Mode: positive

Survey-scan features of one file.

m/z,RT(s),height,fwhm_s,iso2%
616.139,172,3.7e3,3,-
526.259,172,3.7e3,3,-
862.192,172,3.5e3,2,-
402.432,172,3.5e3,2,-
271.913,172,3.2e3,2,-
811.768,172,3.1e3,3,-
236.999,172,2.8e3,3,-
803.850,172,2.7e3,2,-
392.944,172,1.4e4,2,-
784.881,172,8.8e3,2,-
579.591,172,7.8e3,2,-
388.440,172,5.7e3,2,-
435.199,172,4.8e3,3,-
434.950,172,4.2e3,2,-
388.693,172,4.2e3,2,-
603.819,172,3.9e3,2,-
648.330,172,3.6e3,2,-
530.910,172,3.2e3,2,-
718.821,172,3.1e3,3,-
903.484,172,2.8e3,2,-
869.382,172,2.6e3,3,-
493.919,172,2.5e3,2,-
795.866,172,2.4e3,2,-
749.001,172,1.3e4,3,-
436.663,172,8.7e3,3,-
471.225,172,6.0e3,3,-
898.598,172,5.9e3,3,-
314.487,172,5.6e3,3,-
642.002,172,4.5e3,3,-
402.685,172,4.4e3,3,-
857.751,172,4.0e3,2,-
717.344,172,3.7e3,4,-
653.304,172,3.6e3,2,-
554.265,172,3.4e3,2,-
898.408,172,3.2e3,3,-
906.392,172,3.0e3,3,-
653.556,172,2.7e3,2,-
565.330,172,2.6e3,3,-
643.567,173,1.2e4,2,-
622.810,173,1.2e4,2,-
642.290,173,1.1e4,3,-
642.433,173,1.0e4,3,-
642.146,173,9.8e3,3,-
642.578,173,8.7e3,3,-
898.798,173,7.1e3,3,-
899.000,173,6.6e3,3,-
830.080,173,4.7e3,2,-
632.298,173,4.2e3,3,-
632.548,173,3.3e3,2,-
899.396,173,3.2e3,3,-
457.767,173,3.1e3,2,-
502.616,173,3.0e3,2,-
642.860,173,2.7e3,3,-
609.678,173,2.6e3,2,-
717.139,173,2.5e3,3,-
755.493,173,2.4e3,3,-
499.595,173,1.4e4,2,-
520.804,173,6.2e3,3,-
623.562,173,6.1e3,3,-
393.956,173,4.4e3,3,-
516.703,173,4.1e3,2,-
648.499,173,3.6e3,2,-
810.376,173,3.5e3,2,-
335.876,173,3.5e3,2,-
717.540,173,3.4e3,3,-
810.119,173,3.4e3,2,-
598.121,173,3.4e3,3,-
648.698,173,3.1e3,2,-
717.338,173,3.1e3,4,-
597.952,173,3.0e3,4,-
435.762,173,2.9e3,2,-
239.969,173,9.7e3,2,-
585.282,173,9.1e3,3,-
748.887,173,7.0e3,2,-
585.033,173,6.9e3,3,-
468.429,173,6.8e3,3,-
512.245,173,5.5e3,1,-
468.229,173,5.3e3,2,-
899.195,173,5.2e3,3,-
468.630,173,5.2e3,3,-
642.719,173,4.6e3,3,-
634.815,173,3.0e3,2,-
468.831,173,2.8e3,2,-
648.098,173,2.6e3,1,-
236.070,173,2.6e3,3,-
497.726,173,2.5e3,2,-
346.506,174,7.3e3,3,-
685.717,174,6.9e3,3,-
685.912,174,5.4e3,3,-
519.755,174,4.0e3,2,-
725.378,174,2.7e3,3,-
706.625,174,1.2e4,2,-
565.705,174,8.0e3,2,-
685.512,174,7.6e3,3,-
742.867,174,6.6e3,2,-
519.261,174,6.6e3,3,-
685.708,174,6.4e3,3,-
503.890,174,5.3e3,3,-
565.503,174,5.1e3,2,-
716.362,174,4.9e3,2,-
